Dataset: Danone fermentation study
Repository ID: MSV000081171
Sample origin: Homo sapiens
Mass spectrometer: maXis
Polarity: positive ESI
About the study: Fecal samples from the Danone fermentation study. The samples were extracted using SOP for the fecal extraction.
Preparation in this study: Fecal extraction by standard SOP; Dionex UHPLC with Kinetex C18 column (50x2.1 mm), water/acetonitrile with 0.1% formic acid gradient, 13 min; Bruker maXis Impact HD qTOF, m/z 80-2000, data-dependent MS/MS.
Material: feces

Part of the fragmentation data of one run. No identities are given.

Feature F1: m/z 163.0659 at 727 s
91.0785  10.8
105.0340  100.0
114.9941  10.4
117.9820  6.3
119.0861  6.3
143.9650  9.7
160.9719  7.4

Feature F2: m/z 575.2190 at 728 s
233.0796  13.5
261.1116  34.1
337.1056  76.6
338.1114  26.2
339.0966  7.4
365.1346  100.0
366.1361  9.9
447.0534  8.9
449.9066  8.1
540.8265  8.1

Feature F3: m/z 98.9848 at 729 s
87.0061  26.6
96.0021  9.4
98.9847  100.0

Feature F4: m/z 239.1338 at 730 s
105.0341  39.9
106.0363  12.5
123.0514  7.5
149.0577  17.5
163.0752  100.0
164.0777  17.7
175.1145  8.3
193.9334  8.9
195.2135  8.6
211.9412  8.9

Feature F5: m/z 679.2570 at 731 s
235.0214  4.8
324.6906  6.1
337.1062  53.9
338.1090  14.9
365.1362  100.0
366.1444  18.8
367.1392  6.8
376.8502  4.6
432.3777  4.6
477.7816  5.0

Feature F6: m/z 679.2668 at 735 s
245.2134  10.1
306.8356  7.0
337.1042  98.4
338.1251  8.8
365.1358  100.0
366.1374  54.2
446.3435  7.8
504.4230  7.2
583.4822  8.5
590.5044  8.8

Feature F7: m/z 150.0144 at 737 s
78.0427  11.8
105.0338  100.0
106.0396  14.8
122.0169  10.0
132.0082  12.7
135.1037  51.5
136.1047  10.0
138.9868  8.7
150.0155  30.1

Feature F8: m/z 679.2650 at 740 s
105.0458  7.5
337.0564  8.0
337.1065  53.7
338.1125  16.2
365.0845  10.2
365.1330  100.0
366.1331  28.6
366.4229  8.0
368.1255  8.5
462.3604  10.2

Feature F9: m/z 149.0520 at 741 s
77.0396  16.4
95.0532  15.2
105.0355  100.0
106.0387  14.9
113.9651  6.6
121.0990  8.0
122.0983  5.5
131.9299  9.2
131.9954  7.5
135.0980  6.3

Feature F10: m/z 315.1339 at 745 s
105.0343  10.6
149.0282  2.4
149.0603  100.0
150.0638  14.2

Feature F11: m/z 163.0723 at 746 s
102.9589  4.1
105.0342  62.5
116.0481  5.6
116.9693  6.2
117.0572  3.8
117.9762  4.7
122.0179  6.0
131.0521  7.3
133.9059  5.6
163.0761  100.0

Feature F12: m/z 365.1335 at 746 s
149.0648  2.1
223.0652  2.5
263.0730  2.1
271.8889  2.0
290.0677  2.4
296.0128  2.1
317.9141  1.8
323.0672  1.7
334.0009  3.9
365.1349  100.0

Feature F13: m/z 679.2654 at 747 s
136.9468  6.5
331.7145  4.8
337.1052  52.7
338.1049  12.9
365.1368  100.0
366.1379  24.8
455.8513  4.7
541.5000  5.2
612.7059  4.7
631.2058  4.7

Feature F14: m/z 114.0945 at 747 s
89.9619  11.1
90.9471  100.0
96.0193  12.0
100.9444  39.6
108.9551  19.8
109.9604  14.3
114.0929  52.1

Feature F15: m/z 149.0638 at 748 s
77.0372  0.7
95.0488  0.7
105.0339  11.9
132.0003  0.6
135.1060  0.7
149.0599  100.0

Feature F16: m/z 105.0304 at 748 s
77.0392  15.9
95.0512  15.9
105.0327  100.0

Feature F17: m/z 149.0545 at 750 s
99.0438  6.2
105.0344  100.0
115.9588  7.7
131.0033  5.0
131.9938  5.5
137.0539  5.3
140.9507  4.3
146.0259  6.2

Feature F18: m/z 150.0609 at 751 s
77.0374  8.9
105.0345  100.0
108.9608  7.7
111.9721  5.1
122.0157  6.5
132.0020  9.8
135.1050  11.6
141.9514  8.3
150.0624  66.4

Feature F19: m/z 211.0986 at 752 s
105.0335  61.1
106.0357  3.5
135.1163  4.3
149.0118  4.1
149.0603  100.0
150.0620  22.1
174.1400  3.5
184.0128  5.1
201.0488  3.8
211.0947  5.0

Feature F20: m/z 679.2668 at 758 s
337.1070  46.0
338.1125  18.8
365.0769  5.1
365.1361  100.0
366.1387  29.5
367.1429  14.3
439.3789  5.4
521.3532  5.3
595.4863  5.3
638.6190  4.7

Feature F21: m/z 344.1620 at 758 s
91.0584  4.6
105.0325  28.2
163.0759  100.0
164.0838  15.9
179.0061  5.6
240.9710  4.9
291.8660  5.1
296.9343  4.7
307.0112  5.6
321.9901  6.9

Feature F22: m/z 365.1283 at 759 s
125.0610  82.8
193.0353  86.2
215.0014  89.6
233.0790  93.1
275.9114  100.0
285.0160  79.3
286.0381  86.2
297.8726  86.2
316.8469  89.6
330.3640  79.3

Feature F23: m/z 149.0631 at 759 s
105.0329  16.7
115.9990  1.2
129.0421  1.1
138.9538  0.9
149.0596  100.0

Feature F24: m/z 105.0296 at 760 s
77.0397  82.6
95.0493  100.0

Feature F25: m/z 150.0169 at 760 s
99.0013  6.3
104.9801  12.4
105.0327  100.0
106.0400  23.7
119.0796  9.6
122.0196  8.5
123.0790  6.9
135.0988  6.6

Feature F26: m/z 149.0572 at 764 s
103.0397  1.0
105.0333  17.0
106.0362  1.0
113.0474  0.8
126.9960  0.8
132.0073  1.2
138.9530  1.0
146.0278  1.1
149.0597  100.0

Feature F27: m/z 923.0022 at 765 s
247.9326  13.8
248.9104  6.6
319.9353  14.8
321.9283  10.8
453.9499  8.0
565.9627  24.0
657.9691  9.5
677.9789  39.2
789.9885  55.7
923.0142  100.0

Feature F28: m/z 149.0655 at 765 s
77.0382  3.8
105.0343  100.0
106.0370  13.6
113.9652  4.8
135.1069  5.7

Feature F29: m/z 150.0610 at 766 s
77.0281  9.0
105.0329  100.0
106.0392  21.0
115.8638  10.7
122.0203  7.7
128.0185  9.0
135.1023  12.4
150.0636  88.0

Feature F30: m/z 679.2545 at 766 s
219.1027  7.0
337.1076  43.9
338.0890  6.0
338.1100  9.9
365.1369  100.0
366.1124  6.3
366.1407  13.8
367.0641  4.7
396.9430  6.0
513.4544  4.7
